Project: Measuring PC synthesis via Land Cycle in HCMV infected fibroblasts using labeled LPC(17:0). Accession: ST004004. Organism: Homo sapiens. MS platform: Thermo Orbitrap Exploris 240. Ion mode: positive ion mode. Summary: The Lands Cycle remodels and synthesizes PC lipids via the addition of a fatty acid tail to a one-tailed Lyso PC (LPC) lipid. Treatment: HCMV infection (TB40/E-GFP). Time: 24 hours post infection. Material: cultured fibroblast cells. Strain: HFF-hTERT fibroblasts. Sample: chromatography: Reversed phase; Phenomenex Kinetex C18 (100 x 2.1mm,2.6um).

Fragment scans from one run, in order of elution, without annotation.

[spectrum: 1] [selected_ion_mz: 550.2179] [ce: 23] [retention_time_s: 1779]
#Peak m/z, Intensity
88.5122, 23
143.3761, 22
160.9035, 21
202.0779, 100
241.5374, 22
247.4069, 22
330.7294, 20
$$$$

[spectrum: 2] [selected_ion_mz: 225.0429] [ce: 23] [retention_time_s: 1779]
#Peak m/z, Intensity
121.9558, 20
123.8549, 20
155.8206, 19
202.0776, 100
225.0430, 45
$$$$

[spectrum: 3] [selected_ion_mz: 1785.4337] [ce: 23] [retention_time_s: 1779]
#Peak m/z, Intensity
155.2303, 23
162.2889, 28
202.0783, 100
203.0824, 28
224.0603, 23
409.6404, 23
432.0157, 24
474.1208, 24
631.9699, 26
1059.9619, 26
$$$$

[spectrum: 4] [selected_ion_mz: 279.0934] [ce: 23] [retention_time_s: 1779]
#Peak m/z, Intensity
55.9198, 22
77.0048, 18
202.0782, 100
218.2524, 22
238.2607, 25
258.1606, 19
279.0931, 81
$$$$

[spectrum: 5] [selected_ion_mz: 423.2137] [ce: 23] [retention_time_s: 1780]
#Peak m/z, Intensity
105.0377, 7
183.1134, 7
202.0774, 35
350.0008, 8
351.2632, 7
396.9687, 9
406.8979, 9
423.2140, 100
$$$$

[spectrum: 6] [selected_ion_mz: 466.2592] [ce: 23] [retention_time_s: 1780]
#Peak m/z, Intensity
130.9824, 19
194.0897, 22
202.0780, 100
205.7689, 23
229.9318, 20
247.7671, 19
250.7181, 23
255.2829, 21
282.0011, 28
316.1396, 23
376.7355, 23
404.8676, 28
$$$$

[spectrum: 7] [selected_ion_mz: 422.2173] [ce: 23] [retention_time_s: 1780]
#Peak m/z, Intensity
57.0432, 20
67.0781, 21
101.8852, 17
129.1432, 19
202.0777, 100
331.1508, 17
$$$$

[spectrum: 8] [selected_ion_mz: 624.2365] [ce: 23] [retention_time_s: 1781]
#Peak m/z, Intensity
81.0364, 20
169.9319, 24
202.0782, 100
235.2967, 20
295.1030, 28
385.3982, 21
$$$$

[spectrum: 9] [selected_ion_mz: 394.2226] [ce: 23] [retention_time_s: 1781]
#Peak m/z, Intensity
63.9371, 32
88.9783, 33
113.8665, 31
187.9244, 29
202.0776, 100
259.0436, 32
307.2055, 28
$$$$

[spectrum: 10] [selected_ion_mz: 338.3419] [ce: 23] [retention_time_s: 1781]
#Peak m/z, Intensity
134.8768, 26
167.1770, 25
177.8679, 28
202.0780, 100
315.8934, 29
338.3419, 93
$$$$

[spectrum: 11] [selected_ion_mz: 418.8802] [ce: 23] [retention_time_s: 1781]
#Peak m/z, Intensity
67.9038, 24
86.0666, 24
104.8518, 23
124.1382, 27
202.0778, 100
227.8450, 28
337.3738, 25
350.8925, 26
$$$$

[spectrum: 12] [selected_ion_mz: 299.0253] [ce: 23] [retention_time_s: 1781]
#Peak m/z, Intensity
54.9286, 21
116.8491, 18
202.0781, 100
207.1861, 21
274.1790, 17
$$$$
